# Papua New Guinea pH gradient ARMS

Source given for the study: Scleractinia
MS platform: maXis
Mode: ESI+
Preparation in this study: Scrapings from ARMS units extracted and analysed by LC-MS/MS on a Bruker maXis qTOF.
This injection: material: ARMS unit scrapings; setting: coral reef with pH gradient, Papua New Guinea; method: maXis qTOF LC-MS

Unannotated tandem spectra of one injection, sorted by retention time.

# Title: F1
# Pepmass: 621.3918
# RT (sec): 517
       mz       int
  184.076        13
  207.183        11
  269.072        10
  321.918        11
  336.931        14
  352.923        11
  404.915        15
  448.398        12
  463.275        11
  545.249        16
  546.234        11
  605.295        29
  619.391        21
  621.387       100

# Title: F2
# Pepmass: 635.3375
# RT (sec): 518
       mz       int
  158.962        20
  176.969        16
  184.075        20
  226.953       100
  305.191        17
  362.930        18
  450.402        20
  542.863        17
  543.259        31
  557.297        18
  575.323        20
  576.300        20
  633.423        25
  635.331        68

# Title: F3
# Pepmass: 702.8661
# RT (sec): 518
       mz       int
  135.080        12
  158.966        21
  191.150        12
  226.951       100
  237.236        11
  294.942        21
  336.272        15
  342.240        12
  362.928        27
  385.231        12
  403.170        15
  430.906        22
  497.266        11
  616.452        12

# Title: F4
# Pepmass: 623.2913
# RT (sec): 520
       mz       int
  104.105        14
  139.146        14
  165.100        14
  200.953        27
  226.953        23
  259.907        14
  289.148        17
  499.214        16
  545.261        60
  547.623        19
  573.262        22
  605.274       100
  606.274        23
  623.287        82

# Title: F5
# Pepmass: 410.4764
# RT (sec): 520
       mz       int
   93.069        16
  133.103        16
  139.036        16
  179.110        16
  229.123        15
  242.284        28
  268.299        15
  280.126        17
  314.034        18
  343.132        13
  372.159        15
  379.446        13
  408.262        19
  410.473       100

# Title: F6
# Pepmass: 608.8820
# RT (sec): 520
       mz       int
   95.093        15
  120.090        11
  160.126        12
  160.968        13
  182.086        12
  197.131        14
  200.953       100
  226.961        29
  249.156        13
  288.925        11
  336.927        18
  378.230        11
  475.196        14
  606.414        14

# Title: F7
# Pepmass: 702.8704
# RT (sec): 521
       mz       int
  158.962        27
  184.076        13
  226.953       100
  294.934        18
  341.291        13
  355.915        14
  362.927        22
  363.233        12
  385.235        19
  461.350        18
  483.290        13
  561.349        14
  635.356        12
  665.930        14

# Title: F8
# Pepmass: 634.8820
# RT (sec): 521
       mz       int
  147.117        14
  158.967        14
  159.967        15
  172.118        21
  184.075        12
  226.955       100
  227.943        16
  289.155        14
  363.855        13
  377.213        14
  430.915        17
  465.987        12
  516.321        12
  535.816        14

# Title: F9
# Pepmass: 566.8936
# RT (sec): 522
       mz       int
  158.966        61
  164.142        19
  194.052        13
  226.954       100
  227.956        13
  254.109        13
  320.880        14
  327.340        11
  362.914        13
  380.198        17
  447.221        12
  463.237        13
  565.150        12
  565.372        14

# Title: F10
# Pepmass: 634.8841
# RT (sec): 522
       mz       int
  104.113        14
  109.098        16
  158.967        27
  184.074        15
  197.008        13
  216.923        13
  226.872        14
  226.952       100
  227.955        12
  294.940        21
  333.206        22
  362.932        14
  453.285        16
  606.531        15

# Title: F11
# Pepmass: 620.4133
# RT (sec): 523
       mz       int
  177.115        18
  226.946        15
  226.968        24
  263.122        15
  276.150        17
  289.158        17
  354.303        16
  404.922        17
  540.886        28
  576.878        20
  602.368        13
  603.864        13
  618.458        20
  620.413       100

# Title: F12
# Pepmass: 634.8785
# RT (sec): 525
       mz       int
  226.950       100
  226.986        15
  255.065        14
  294.935        19
  347.173        14
  362.924        72
  363.940        14
  430.918        40
  543.300        18
  596.773        16
  598.402        28
  598.912        25
  599.419        20
  632.459        16

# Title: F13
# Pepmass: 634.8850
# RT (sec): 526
       mz       int
  226.952       100
  265.957        18
  294.948        21
  325.237        19
  362.929        79
  430.913        29
  431.926        18
  498.903        24
  499.924        20
  598.399        20
  598.893        30
  599.400        22
  632.360        21
  632.461        24

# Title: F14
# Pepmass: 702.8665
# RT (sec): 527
       mz       int
  123.041        13
  158.966        12
  184.106        15
  226.950       100
  227.952        15
  276.911        12
  292.906        12
  362.926        31
  378.911        11
  393.298        16
  430.911        21
  585.469        13
  598.892        12
  635.323        14

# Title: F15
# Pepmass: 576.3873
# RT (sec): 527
       mz       int
  158.964        13
  175.959        13
  183.073        17
  200.955        21
  289.923        21
  353.131        13
  369.154        14
  378.926        26
  385.163        18
  430.957        13
  443.944        16
  444.359        18
  574.421        25
  576.382       100

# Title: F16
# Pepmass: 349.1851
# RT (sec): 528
       mz       int
  167.072        15
  248.120         8
  305.149         9
  349.184       100

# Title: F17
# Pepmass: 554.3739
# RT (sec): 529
       mz       int
  102.066        10
  104.109        11
  158.966        12
  214.966        10
  216.914         9
  226.945        29
  341.252         9
  404.923         8
  430.907        10
  472.915        10
  529.677         9
  549.336        12
  551.348         9
  554.371       100

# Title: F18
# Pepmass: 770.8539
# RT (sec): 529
       mz       int
  184.073        54
  184.098        21
  226.949       100
  294.941        28
  362.926        54
  372.906        17
  428.865        20
  430.914        52
  434.144        16
  480.174        17
  638.404        15
  702.897        17
  758.835        18
  767.567        21

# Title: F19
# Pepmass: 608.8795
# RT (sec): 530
       mz       int
  158.959        18
  193.086        19
  200.952       100
  202.954        19
  226.953        22
  268.856        21
  289.149        26
  295.133        20
  327.231        18
  336.927        32
  352.278        19
  409.234        18
  576.370        49
  605.383        18

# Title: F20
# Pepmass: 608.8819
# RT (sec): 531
       mz       int
  158.968        13
  184.075        15
  200.950       100
  215.133        12
  226.951        25
  245.959        10
  270.972        17
  336.920        12
  472.898        11
  519.245        11
  543.299        12
  576.384        11
  576.901        12
  606.364        20

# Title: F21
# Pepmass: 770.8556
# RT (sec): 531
       mz       int
  184.072        87
  185.079        21
  226.951       100
  227.959        13
  294.937        13
  362.924        29
  363.936        12
  364.910        13
  430.906        38
  488.888        14
  500.899        13
  747.170        14
  767.478        13
  769.304        13

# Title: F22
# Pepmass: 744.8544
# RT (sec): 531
       mz       int
  158.969        17
  200.951        50
  226.952        61
  237.162        19
  265.924        15
  265.960        15
  301.202        18
  336.927       100
  337.927        23
  385.247        18
  404.909        26
  420.891        16
  472.898        17
  582.853        17

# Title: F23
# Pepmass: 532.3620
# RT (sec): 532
       mz       int
  173.078        13
  193.078         7
  200.955        10
  226.944         6
  232.133         9
  241.062         6
  262.918         6
  329.259         7
  330.245         6
  362.925         7
  434.888         6
  515.245         6
  530.387         8
  532.360       100

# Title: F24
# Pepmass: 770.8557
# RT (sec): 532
       mz       int
  158.967        13
  184.076       100
  226.951        51
  296.891        14
  357.174        19
  362.924        61
  372.892        20
  429.200        16
  430.913        27
  633.387        16
  668.840        21
  706.681        19
  737.396        19
  768.351        14

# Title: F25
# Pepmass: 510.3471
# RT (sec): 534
       mz       int
  104.105         8
  125.097         5
  133.091         7
  166.094         5
  200.952         5
  239.959         5
  366.906         5
  376.915         5
  439.185         5
  485.814         6
  508.296         6
  508.373         7
  508.568         6
  510.344       100

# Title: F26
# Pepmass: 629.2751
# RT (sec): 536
       mz       int
  158.962         9
  218.923         9
  226.950         9
  227.958         9
  336.940        12
  354.921         8
  399.860         9
  424.188        11
  445.304        10
  456.056         9
  570.504         8
  627.256         9
  627.376        10
  629.276       100

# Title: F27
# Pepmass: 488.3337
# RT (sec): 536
       mz       int
  158.959        11
  163.859        15
  200.951         8
  216.924         9
  227.946         8
  235.001        11
  256.979        10
  294.341         7
  295.179        10
  349.274        11
  404.918         7
  409.150         8
  480.821         8
  488.331       100

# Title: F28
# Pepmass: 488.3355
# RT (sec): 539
       mz       int
  173.078        17
  191.990         9
  200.954        31
  216.911        13
  218.921        10
  223.134        11
  226.951        35
  319.150        10
  336.940        14
  354.924        13
  422.980        11
  450.252        10
  473.288        12
  488.332       100

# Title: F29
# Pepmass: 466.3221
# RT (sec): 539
       mz       int
  107.966         7
  171.109         9
  216.077         6
  261.915         6
  262.926         7
  321.308         7
  329.243        37
  329.891         6
  349.211         8
  433.751         8
  463.280         8
  463.315         6
  464.750        11
  466.321       100

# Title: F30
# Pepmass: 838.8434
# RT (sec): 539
       mz       int
  184.076        26
  226.949        65
  262.921        17
  265.947        15
  294.934        32
  337.061        14
  362.924        64
  404.910        22
  420.891        17
  427.873        17
  430.915       100
  498.911        46
  753.178        14
  783.528        17

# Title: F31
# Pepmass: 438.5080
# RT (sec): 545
       mz       int
  113.001         7
  125.043         6
  159.080         6
  201.155         5
  214.252         7
  239.171         7
  242.284         7
  243.285         6
  270.317         6
  291.188         5
  301.144         6
  371.159         6
  380.264         6
  438.502       100

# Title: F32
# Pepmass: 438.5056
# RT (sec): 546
       mz       int
  112.997         4
  158.969         6
  186.215         6
  214.255         6
  226.955         5
  242.286         5
  242.950         5
  301.175         5
  322.318         6
  371.158         6
  390.189         4
  396.314         5
  436.353         5
  438.503       100

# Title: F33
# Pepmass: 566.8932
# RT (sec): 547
       mz       int
   93.067        13
  131.092        12
  147.112        11
  158.967        44
  173.137        18
  204.158        11
  208.949        10
  223.149        10
  225.166        18
  226.953       100
  227.956        11
  362.929        18
  536.274        15
  565.363        17

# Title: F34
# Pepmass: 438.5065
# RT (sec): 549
       mz       int
  158.964         3
  173.077         5
  184.030         4
  187.036         4
  200.117         4
  242.283         4
  270.310         4
  271.322         4
  301.213         4
  325.161         5
  371.145         5
  406.312         3
  434.439         3
  438.502       100

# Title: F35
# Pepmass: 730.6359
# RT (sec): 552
       mz       int
  107.960         2
  135.001         3
  158.967         2
  184.075         3
  226.952        12
  360.321         5
  361.233         3
  393.298       100
  393.368         3
  394.300        26
  395.307         4
  447.895         3
  456.847         2
  514.893         3

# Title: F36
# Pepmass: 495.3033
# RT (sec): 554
       mz       int
  184.071        11
  197.087        12
  224.916         9
  226.949        10
  357.141        11
  383.147        10
  383.899         8
  406.347         8
  472.762         8
  478.369         9
  489.841         9
  493.234         8
  493.322         7
  495.302       100

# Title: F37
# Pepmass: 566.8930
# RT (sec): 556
       mz       int
   90.975         8
  158.964        25
  173.079         8
  195.065         7
  207.100         9
  226.951       100
  227.950        14
  255.930        10
  282.288         7
  294.956         9
  313.032         7
  360.320         7
  393.300         8
  564.354         8

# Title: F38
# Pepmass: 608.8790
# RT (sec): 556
       mz       int
   56.086        13
  158.964        12
  184.076        13
  200.954       100
  200.988        12
  201.960        12
  226.951        25
  227.948        15
  237.849        15
  265.960        20
  336.932        17
  378.922        11
  393.304        14
  607.284        15

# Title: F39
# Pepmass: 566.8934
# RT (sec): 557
       mz       int
  158.965        76
  159.969         9
  163.118        10
  201.078        10
  207.117        12
  217.163        10
  226.953       100
  235.150        11
  257.026        11
  268.230        12
  341.271        11
  392.440        11
  505.412        10
  565.355        10

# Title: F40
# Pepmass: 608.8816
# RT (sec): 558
       mz       int
  158.967        12
  200.952       100
  201.956        20
  222.186        11
  226.949        14
  242.925        10
  268.934         9
  270.979        11
  272.973        11
  276.937         9
  336.926         9
  380.962         9
  430.903        12
  607.343        11

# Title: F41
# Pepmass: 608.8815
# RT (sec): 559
       mz       int
  129.989         9
  135.004        15
  158.967        15
  159.967         9
  200.953       100
  226.951        24
  265.182        10
  266.974         7
  270.986         9
  336.929        26
  337.865         8
  446.906         7
  448.392         8
  502.870        11

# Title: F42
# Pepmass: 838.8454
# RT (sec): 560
       mz       int
  158.966        32
  183.950        20
  226.952        94
  227.954        25
  294.942        23
  362.925        58
  382.298        15
  393.298        15
  430.911       100
  432.911        27
  434.972        16
  498.905        44
  566.895        30
  615.199        18

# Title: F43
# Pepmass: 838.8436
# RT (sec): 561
       mz       int
   90.975        12
  226.953        72
  307.160        12
  362.928       100
  363.936        16
  392.947        13
  421.305        14
  430.917        70
  431.909        15
  498.895        28
  507.169        11
  566.888        13
  760.835        13
  770.849        16

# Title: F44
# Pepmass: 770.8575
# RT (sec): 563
       mz       int
  158.964        21
  184.073        39
  185.071        14
  226.951        90
  226.992        13
  294.942        31
  362.926       100
  393.297        12
  413.269        19
  430.916        54
  430.979        13
  446.901        15
  635.482        13
  715.506        14

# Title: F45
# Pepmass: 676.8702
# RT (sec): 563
       mz       int
  158.966        21
  200.951       100
  231.990        14
  245.229        15
  265.964        29
  336.926        39
  379.931        15
  404.814        13
  446.903        14
  447.900        17
  532.513        13
  548.186        14
  573.303        12
  673.428        12

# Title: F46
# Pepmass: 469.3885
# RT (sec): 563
       mz       int
   95.046        13
  129.979        13
  158.967        10
  174.950        10
  200.950        11
  224.101        11
  240.904        12
  330.853         9
  339.147        14
  395.946        12
  402.304         8
  459.492        10
  467.548        12
  469.388       100

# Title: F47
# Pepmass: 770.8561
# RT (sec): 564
       mz       int
  173.078        21
  184.070        29
  226.953        48
  294.937        22
  362.926        75
  363.934        23
  413.259        25
  430.913       100
  498.905        55
  501.940        29
  566.884        46
  636.918        22
  641.875        19
  767.564        20

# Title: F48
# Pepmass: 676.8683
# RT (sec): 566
       mz       int
  200.952       100
  226.949        31
  250.947        13
  270.982        20
  305.195        11
  312.086        11
  336.931        61
  336.970        13
  386.233        12
  393.297        11
  394.296        11
  400.222        11
  430.916        11
  656.370        13

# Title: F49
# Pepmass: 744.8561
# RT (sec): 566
       mz       int
  200.952        59
  216.917        19
  226.954        60
  265.968        17
  335.251        16
  336.926       100
  362.936        23
  404.915        37
  421.921        20
  514.882        29
  541.316        18
  541.807        16
  583.911        20
  705.427        17

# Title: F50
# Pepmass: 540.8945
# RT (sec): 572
       mz       int
  158.966        15
  197.981        12
  200.954       100
  201.959        10
  226.953        13
  233.934         9
  242.944        10
  265.137         9
  265.965        13
  268.971        10
  282.282        10
  319.157        10
  472.259        10
  537.582         9

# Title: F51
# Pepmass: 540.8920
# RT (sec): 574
       mz       int
  150.125         8
  158.957         9
  200.953       100
  200.985        14
  249.108         8
  259.056        12
  270.976        13
  334.857         8
  336.918         9
  339.194         9
  347.969        12
  375.949        10
  401.150         9
  539.256         8

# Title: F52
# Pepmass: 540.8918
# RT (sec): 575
       mz       int
  129.986        17
  135.001        14
  158.964        26
  200.952       100
  201.954        18
  226.951        24
  268.940        10
  292.877        10
  298.926         9
  392.834        11
  417.219        10
  441.309        11
  503.270         9
  539.391        14

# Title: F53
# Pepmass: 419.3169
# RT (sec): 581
       mz       int
  129.987        16
  140.957        16
  149.024       100
  158.959        19
  219.039        22
  226.950        19
  245.073        14
  346.205        15
  349.196        19
  370.065        12
  371.241        20
  373.261        18
  417.204        12
  417.298        23

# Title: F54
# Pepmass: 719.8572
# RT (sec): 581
       mz       int
  158.963        10
  174.955        17
  226.951       100
  242.935        19
  243.942        12
  294.944        12
  310.922        11
  311.927        22
  375.930        10
  379.919        15
  384.291        11
  446.912        16
  466.206        11
  666.767        11

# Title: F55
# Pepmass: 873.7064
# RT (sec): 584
       mz       int
  158.967        30
  226.951        43
  265.977        21
  362.924        30
  366.899        21
  430.911        31
  441.298        31
  457.271       100
  458.265        23
  498.907        31
  499.900        27
  515.884        22
  702.874        23
  873.704        99

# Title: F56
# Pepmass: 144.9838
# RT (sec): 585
       mz       int
  103.957        29
  105.960        24
  121.965       100
  122.976         5
  123.965        37
  131.960        31

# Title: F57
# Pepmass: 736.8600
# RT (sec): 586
       mz       int
  135.006        20
  158.967        41
  226.953       100
  327.910        20
  362.929        42
  363.916        18
  395.041        20
  430.919        32
  462.866        44
  465.205        18
  472.905        30
  585.500        19
  634.887        27
  734.595        19

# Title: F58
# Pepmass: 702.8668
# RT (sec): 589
       mz       int
  158.962        12
  226.952       100
  227.959         9
  228.949         3
  283.235         3
  294.936        12
  345.232         3
  362.926        25
  363.929         5
  364.941         3
  430.908        10
  431.908         4
  668.669         4
  678.814         3

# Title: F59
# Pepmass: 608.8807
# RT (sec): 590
       mz       int
  158.958        15
  200.951        75
  202.954        16
  226.950        68
  244.933        16
  336.928       100
  362.929        17
  404.916        28
  405.915        15
  447.909        17
  449.922        16
  472.913        40
  498.901        16
  606.409        16

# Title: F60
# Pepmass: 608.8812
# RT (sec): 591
       mz       int
  198.979        11
  200.952       100
  226.951        27
  239.969        12
  253.101        10
  265.973        13
  269.134        10
  310.944        10
  336.928        29
  349.907        10
  394.873        10
  430.908         9
  543.488        10
  607.378        10

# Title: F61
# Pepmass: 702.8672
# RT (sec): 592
       mz       int
   90.973         4
  158.963        10
  159.965         4
  192.946         4
  200.953         6
  226.953       100
  227.956        10
  294.938        18
  362.927        35
  363.929         3
  430.912        14
  431.846         4
  434.918         4
  531.886         3

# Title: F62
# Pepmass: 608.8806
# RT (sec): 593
       mz       int
  158.963        10
  200.952       100
  207.918         8
  226.954        24
  252.903         8
  254.110         8
  265.970        18
  281.237         7
  308.892         7
  311.954         8
  320.878         7
  336.928        23
  338.943         7
  435.022         8

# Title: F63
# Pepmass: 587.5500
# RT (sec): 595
       mz       int
  158.965        18
  175.955        13
  200.957        12
  217.153        12
  226.953        33
  227.950        14
  228.952        11
  275.176        14
  315.069        12
  336.926        14
  337.063        11
  487.348        11
  585.434        11
  587.548       100

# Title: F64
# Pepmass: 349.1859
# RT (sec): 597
       mz       int
  179.105        16
  214.991        12
  215.067        14
  216.912        12
  219.042        10
  235.139        13
  240.053        12
  263.126        10
  273.077        13
  290.273        11
  349.185       100

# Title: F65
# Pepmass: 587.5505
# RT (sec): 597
       mz       int
  135.006        10
  158.962        10
  200.948        10
  226.954        33
  227.951         8
  249.182         9
  278.029         8
  362.930         9
  402.914         7
  452.143         7
  469.923         8
  472.899        10
  584.366        10
  587.553       100

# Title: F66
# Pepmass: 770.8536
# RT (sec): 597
       mz       int
  135.002         6
  158.964        31
  159.970         6
  226.951       100
  227.956         7
  294.940        16
  307.201         6
  362.929        77
  430.914        44
  472.908         8
  498.814         7
  498.897        13
  508.030         6
  554.870         6

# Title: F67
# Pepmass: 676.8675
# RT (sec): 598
       mz       int
  179.112        20
  200.951        57
  226.954        58
  243.941        22
  312.255        22
  336.928       100
  362.933        33
  401.933        20
  404.914        59
  430.918        24
  469.941        23
  472.906        23
  541.905        19
  579.937        20

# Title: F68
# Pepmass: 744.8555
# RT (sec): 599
       mz       int
  145.958        19
  158.968        28
  226.953       100
  265.965        22
  284.211        20
  336.925        42
  362.927        33
  404.916        48
  465.235        18
  469.930        24
  470.927        18
  472.904        65
  474.919        21
  540.889        43

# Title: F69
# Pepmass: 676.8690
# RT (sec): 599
       mz       int
  158.970        26
  200.954       100
  226.950        33
  265.961        28
  270.977        18
  294.937        15
  310.918        18
  336.929        64
  362.930        18
  379.913        15
  388.936        14
  404.917        21
  430.924        14
  442.909        14

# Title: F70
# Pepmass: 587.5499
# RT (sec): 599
       mz       int
  120.003        12
  158.966        32
  200.950        20
  216.919        12
  226.949        42
  228.953        11
  243.941        11
  265.959        13
  329.240        12
  401.956        13
  419.158        13
  430.913        13
  567.310        11
  587.548       100

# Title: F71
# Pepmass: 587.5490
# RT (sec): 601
       mz       int
   90.975        18
  122.104        10
  123.043         8
  135.000         8
  158.959         9
  164.920        10
  200.950        14
  226.953        13
  257.242        11
  265.960         8
  336.928        10
  343.188        10
  411.147         9
  587.544       100

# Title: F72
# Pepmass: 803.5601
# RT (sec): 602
       mz       int
  158.963        38
  199.155        23
  226.949       100
  276.205        21
  287.195        25
  296.209        21
  362.927        32
  430.911        22
  498.888        22
  583.415        32
  605.393        58
  606.394        31
  607.402        27
  770.847        26

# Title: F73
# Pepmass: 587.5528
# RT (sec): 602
       mz       int
  158.962        15
  200.949        14
  201.095        14
  226.952        26
  244.973        11
  265.962        23
  289.156        16
  294.928        12
  336.930        10
  385.168        11
  430.919        27
  485.237        11
  517.789        13
  587.546       100

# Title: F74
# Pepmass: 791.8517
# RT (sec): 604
       mz       int
  184.096        16
  226.951       100
  294.937        21
  362.921        19
  430.908        22
  431.899        20
  447.934        16
  469.923        15
  520.128        18
  583.891        18
  655.481        14
  741.863        15
  745.863        16
  789.569        15

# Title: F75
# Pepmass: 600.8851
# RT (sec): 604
       mz       int
  107.968        22
  158.962        21
  226.954       100
  235.130        20
  249.270        18
  265.961        16
  326.894        18
  352.814        23
  362.926        46
  400.889        18
  430.921        74
  530.317        31
  569.874        16
  599.340        17

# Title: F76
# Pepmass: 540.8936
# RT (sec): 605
       mz       int
  107.962        12
  129.988        24
  132.961        15
  135.002        14
  158.966        14
  200.954       100
  226.952        21
  265.962        18
  268.959        11
  331.147        13
  471.348        12
  480.172        11
  538.331        12
  539.359        15

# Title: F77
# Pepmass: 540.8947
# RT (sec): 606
       mz       int
  132.983        10
  158.962        17
  193.053        11
  197.981        12
  200.952       100
  202.994        10
  226.954        19
  227.953        10
  243.946        12
  263.225        12
  270.975        11
  311.928        11
  358.952        11
  538.343        11

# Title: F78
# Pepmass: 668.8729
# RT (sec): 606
       mz       int
  158.962        90
  226.953       100
  294.938        33
  298.140        20
  362.925        58
  394.933        21
  430.914        47
  430.995        21
  431.939        19
  465.227        21
  531.343        20
  566.916        22
  603.496        19
  665.642        20

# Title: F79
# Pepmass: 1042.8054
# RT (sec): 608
       mz       int
  226.952       100
  362.919        26
  430.913        47
  431.916        16
  498.902        54
  566.885        53
  608.862        16
  634.871        51
  638.843        18
  702.868        49
  770.844        31
  780.006        17
  838.823        22
  843.737        17

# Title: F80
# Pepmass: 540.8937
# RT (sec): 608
       mz       int
  135.001        25
  140.141        13
  184.884        13
  197.975        13
  200.953       100
  226.957        14
  230.924        12
  268.938        12
  269.049        14
  299.127        12
  336.940        13
  466.262        14
  538.259        15
  539.322        13

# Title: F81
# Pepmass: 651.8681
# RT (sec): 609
       mz       int
  158.966        61
  175.042        15
  176.940        16
  200.949        26
  226.953       100
  240.960        20
  242.937        15
  310.929        20
  311.932        16
  366.917        19
  450.079        15
  523.464        16
  583.176        16
  648.416        16

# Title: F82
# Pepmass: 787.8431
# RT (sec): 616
       mz       int
  134.104        22
  184.074        22
  226.952       100
  227.958        27
  242.923        20
  265.962        19
  270.980        25
  310.950        20
  311.024        28
  336.928        26
  362.930        46
  378.912        33
  379.926        29
  447.905        25

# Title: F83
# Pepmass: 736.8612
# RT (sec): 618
       mz       int
   90.977        17
  158.962        18
  173.087        25
  175.960        17
  226.955       100
  362.929        52
  363.942        18
  427.415        18
  430.918        65
  447.914        18
  498.904        22
  566.894        18
  598.508        17
  634.888        24

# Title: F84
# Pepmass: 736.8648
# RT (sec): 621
       mz       int
  175.962        15
  209.081        20
  226.953       100
  227.954        17
  295.944        15
  362.920        19
  430.920        30
  443.161        15
  498.908        17
  531.847        15
  534.922        15
  566.881        24
  620.828        14
  672.850        15

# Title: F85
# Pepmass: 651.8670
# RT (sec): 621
       mz       int
  107.966        30
  135.001        17
  200.951        18
  226.952       100
  243.950        38
  264.133        15
  265.955        16
  268.959        18
  295.016        17
  362.668        16
  362.853        15
  381.881        19
  430.902        15
  579.404        15

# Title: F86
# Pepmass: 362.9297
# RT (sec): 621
       mz       int
  158.964       100
  159.970        17
  174.126        10
  176.974        13
  209.084        18
  214.028        14
  226.952        43
  227.956        12
  230.066        16
  232.054        15
  239.116        10
  240.052        14
  242.048        11
  308.230        11

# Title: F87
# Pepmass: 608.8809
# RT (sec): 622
       mz       int
  200.954       100
  202.958        16
  218.915        13
  226.954        49
  239.947        13
  255.240        16
  265.969        33
  268.843        13
  268.958        14
  270.980        25
  283.263        15
  336.930        21
  484.375        13
  606.374        15

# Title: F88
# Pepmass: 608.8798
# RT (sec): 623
       mz       int
  158.961         9
  199.996         9
  200.952       100
  226.953        41
  243.949        21
  265.959        15
  266.967         9
  268.935        11
  270.976         9
  293.163        10
  336.922        18
  367.170         9
  466.839        11
  590.060         9

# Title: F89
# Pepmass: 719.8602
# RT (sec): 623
       mz       int
  158.962        20
  184.078        11
  226.950       100
  242.923        26
  243.945        22
  270.967        12
  294.931        22
  310.924        14
  336.916        11
  362.923        16
  379.915        13
  404.924        13
  430.916        18
  460.950        11

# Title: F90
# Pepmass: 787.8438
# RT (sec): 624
       mz       int
  158.964        31
  226.950       100
  242.924        20
  243.939        32
  265.955        24
  294.938        25
  310.916        18
  311.924        22
  336.931        22
  378.914        24
  379.908        35
  430.913        20
  446.904        28
  517.010        20

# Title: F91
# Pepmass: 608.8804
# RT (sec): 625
       mz       int
  132.987         9
  158.963        22
  200.952       100
  226.950        38
  240.101         9
  259.033         9
  264.935         9
  268.934        15
  270.981         9
  283.269        17
  311.291        10
  336.924        24
  375.946        12
  544.346        14
